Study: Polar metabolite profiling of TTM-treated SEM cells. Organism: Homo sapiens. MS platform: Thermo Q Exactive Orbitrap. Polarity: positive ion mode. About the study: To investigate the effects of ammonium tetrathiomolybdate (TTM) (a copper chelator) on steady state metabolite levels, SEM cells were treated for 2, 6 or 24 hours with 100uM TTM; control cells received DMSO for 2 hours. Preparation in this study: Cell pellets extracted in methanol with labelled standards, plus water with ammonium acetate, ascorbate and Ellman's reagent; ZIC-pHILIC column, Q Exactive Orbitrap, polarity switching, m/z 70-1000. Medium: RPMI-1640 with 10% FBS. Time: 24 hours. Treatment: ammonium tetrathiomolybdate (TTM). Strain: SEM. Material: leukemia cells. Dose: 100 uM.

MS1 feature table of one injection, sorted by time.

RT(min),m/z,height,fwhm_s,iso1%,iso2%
9.78,193.009,1.4e5,24,-,-
9.78,343.114,1.4e5,29,-,-
9.78,294.102,1.2e5,15,-,-
9.80,370.135,4.6e5,18,-,-
9.80,404.119,3.8e5,16,-,-
9.80,505.110,3.3e5,13,-,-
9.80,201.059,2.5e5,50,-,-
9.80,281.107,1.5e5,12,-,-
9.80,312.072,1.0e5,5,-,-
9.81,173.021,8.0e5,12,-,-
9.81,185.071,6.4e5,36,-,-
9.81,222.030,4.9e5,30,-,-
9.81,254.067,3.5e5,20,-,-
9.81,462.363,2.2e5,114,-,-
9.81,284.198,2.1e5,17,-,-
9.81,416.120,1.8e5,14,-,-
9.81,195.004,1.7e5,9,-,-
9.81,284.098,1.6e5,20,-,-
9.81,463.108,1.5e5,17,-,-
9.81,86.097,1.5e5,38,-,-
9.81,95.061,1.5e5,20,-,-
9.81,333.130,1.4e5,22,-,-
9.81,484.168,1.3e5,12,-,-
9.81,356.099,1.2e5,8,-,-
9.81,364.088,1.2e5,16,-,-
9.81,285.072,1.1e5,9,-,-
9.83,140.011,2.7e5,14,-,-
9.83,210.061,2.1e5,12,-,-
9.83,361.125,2.0e5,22,-,-
9.83,421.337,1.9e5,118,-,-
9.83,240.051,1.6e5,9,-,-
9.83,377.120,1.5e5,35,-,-
9.83,181.098,1.5e5,13,-,-
9.83,146.045,1.4e5,14,-,-
9.83,209.086,1.2e5,13,-,-
9.83,252.138,1.2e5,7,-,-
9.85,398.083,8.9e5,13,-,-
9.85,166.064,6.9e5,9,-,-
9.85,128.035,5.7e5,28,-,-
9.85,279.119,5.2e5,14,-,-
9.85,98.984,4.8e5,14,-,-
9.85,214.035,4.5e5,13,-,-
9.85,448.049,3.5e5,13,-,-
9.85,234.077,3.5e5,23,-,-
9.85,321.130,2.1e5,64,-,-
9.85,239.067,2.1e5,25,-,-
9.85,399.251,1.9e5,18,-,-
9.85,406.135,1.8e5,18,-,-
9.85,85.029,1.4e5,20,-,-
9.87,174.077,6.4e5,21,-,-
9.87,284.077,3.0e5,27,-,-
9.87,321.054,2.6e5,15,-,-
9.87,366.085,2.1e5,9,-,-
9.87,378.070,1.7e5,13,-,-
9.87,241.083,1.6e5,14,-,-
9.87,250.052,1.6e5,12,-,-
9.87,452.141,1.6e5,6,-,-
9.87,611.104,1.5e5,9,-,-
9.89,286.104,4.6e5,16,-,-
9.89,379.108,2.4e5,21,-,-
9.89,450.020,1.8e5,21,-,-
9.89,210.101,1.8e5,60,-,-
9.89,74.024,1.5e5,28,-,-
9.89,370.077,1.3e5,18,-,-
9.89,312.129,1.3e5,12,-,-
9.89,243.051,1.2e5,8,-,-
9.91,301.054,1.9e5,31,-,-
9.91,339.111,1.6e5,8,-,-
9.91,438.380,1.2e5,17,-,-
9.93,166.061,3.1e5,27,-,-
9.93,72.045,2.4e5,35,-,-
9.93,100.076,1.3e5,23,-,-
9.95,435.101,1.8e5,20,-,-
9.97,359.062,6.4e5,21,-,-
9.97,277.151,3.8e5,16,-,-
9.97,396.065,2.4e5,21,-,-
9.97,488.139,2.0e5,15,-,-
9.97,169.079,1.7e5,13,-,-
9.97,181.061,1.4e5,9,-,-
9.97,449.142,1.0e5,7,-,-
9.99,374.109,8.6e5,23,-,-
9.99,161.129,3.4e5,25,-,-
9.99,542.137,2.2e5,21,-,-
9.99,112.051,2.0e5,15,-,-
9.99,325.044,1.9e5,7,-,-
9.99,433.146,1.7e5,20,-,-
9.99,212.044,1.5e5,9,-,-
9.99,116.144,1.3e5,43,-,-
10.01,324.060,2.5e5,14,-,-
10.01,361.103,2.0e5,13,-,-
10.01,136.022,1.4e5,57,-,-
10.01,313.144,1.3e5,52,-,-
10.01,86.060,1.2e5,46,-,-
10.01,339.072,1.2e5,12,-,-
10.03,339.121,6.3e5,14,-,-
10.03,138.055,4.3e5,22,-,-
10.03,138.092,2.8e5,519,-,-
10.03,405.010,1.8e5,12,-,-
10.03,399.055,1.6e5,9,-,-
10.04,167.069,7.2e5,22,-,-
10.04,773.154,6.0e5,12,31,-
10.04,104.111,2.6e5,22,-,-
10.04,198.040,2.0e5,9,-,-
10.04,615.156,1.9e5,12,-,-
10.04,625.117,1.4e5,10,-,-
10.04,448.365,1.4e5,51,-,-
10.04,179.082,1.1e5,10,-,-
10.04,347.098,1.0e5,8,-,-
10.06,270.045,4.7e5,28,-,-
10.06,245.114,2.5e5,22,-,-
10.06,473.266,2.3e5,94,-,-
10.06,377.159,2.1e5,15,-,-
10.06,320.109,2.0e5,18,-,-
10.06,576.178,1.9e5,22,-,-
10.06,210.036,1.6e5,10,-,-
10.06,129.103,1.1e5,14,-,-
10.08,394.135,6.9e5,24,-,-
10.08,117.114,4.1e5,17,-,-
10.08,279.131,3.9e5,13,-,-
10.08,360.141,3.4e5,33,-,-
10.08,188.053,3.2e5,15,-,-
10.08,630.072,3.1e5,17,-,-
10.08,192.068,2.8e5,22,-,-
10.08,263.077,1.9e5,35,-,-
10.08,338.125,1.7e5,10,-,-
10.08,272.145,1.7e5,59,-,-
10.08,105.104,1.5e5,25,-,-
10.08,367.095,1.5e5,30,-,-
10.08,348.023,1.2e5,14,-,-
10.08,74.060,1.2e5,8,-,-
10.08,391.087,1.1e5,12,-,-
10.08,372.114,9.3e4,12,-,-
10.10,265.112,6.3e5,21,-,-
10.10,166.085,2.0e5,24,-,-
10.10,160.181,1.6e5,56,-,-
10.10,401.120,1.2e5,39,-,-
10.12,104.104,2.2e5,7,-,-
10.12,166.087,1.6e5,15,-,-
10.12,303.119,1.5e5,10,-,-
10.14,196.082,5.4e5,24,-,-
10.14,340.065,2.8e5,13,-,-
10.14,166.098,1.8e5,135,-,-
10.14,184.086,1.6e5,18,-,-
10.14,286.249,1.4e5,16,-,-
10.14,341.219,1.1e5,10,-,-
10.16,215.056,4.4e5,16,-,-
10.16,278.124,3.2e5,17,-,-
10.16,231.098,3.1e5,16,-,-
10.16,323.118,1.5e5,28,-,-
10.16,167.034,1.5e5,9,-,-
10.16,315.120,1.4e5,12,-,-
10.16,252.049,1.3e5,14,-,-
10.18,233.066,6.4e5,14,-,-
10.18,277.140,2.0e5,8,-,-
10.18,295.212,1.7e5,54,-,-
10.18,319.086,1.5e5,7,-,-
10.18,384.151,1.2e5,7,-,-
10.20,179.036,1.2e5,7,-,-
10.22,352.105,3.0e5,21,-,-
10.22,144.175,1.6e5,117,-,-
10.22,155.107,1.4e5,32,-,-
10.22,333.130,1.2e5,7,-,-
10.22,357.082,1.2e5,5,-,-
10.24,220.046,1.5e5,8,-,-
10.26,269.077,3.2e5,28,-,-
10.26,184.067,3.1e5,13,-,-
10.26,171.041,2.3e5,15,-,-
10.26,349.055,1.3e5,7,-,-
10.26,386.109,1.2e5,14,-,-
10.26,197.045,9.8e4,10,-,-
10.28,173.045,2.6e5,14,-,-
10.28,360.114,2.0e5,27,-,-
10.28,187.072,1.2e5,9,-,-
10.30,312.129,8.4e5,14,-,-
10.30,164.056,7.6e5,19,-,-
10.30,215.067,3.1e5,35,-,-
10.30,335.109,2.8e5,79,-,-
10.30,305.028,1.8e5,12,-,-
10.30,341.098,1.3e5,17,-,-
10.30,96.081,1.2e5,9,-,-
10.30,484.131,1.2e5,12,-,-
10.30,354.083,1.0e5,10,-,-
10.31,326.109,5.9e5,59,-,-
10.31,414.078,3.5e5,16,-,-
10.31,319.125,3.2e5,10,-,-
10.31,327.083,2.2e5,23,-,-
10.31,249.120,2.1e5,25,-,-
10.31,431.131,2.0e5,29,-,-
10.31,349.076,1.8e5,17,-,-
10.31,241.032,1.6e5,10,-,-
10.31,159.150,1.6e5,293,-,-
10.31,336.130,1.4e5,28,-,-
10.31,428.277,1.2e5,32,-,-
10.31,282.061,1.2e5,19,-,-
10.31,236.125,1.2e5,15,-,-
10.31,384.093,1.0e5,17,-,-
10.31,382.078,1.0e5,10,-,-
10.33,305.099,5.4e5,32,-,-
10.33,131.118,4.4e5,27,-,-
10.33,480.136,3.5e5,19,-,-
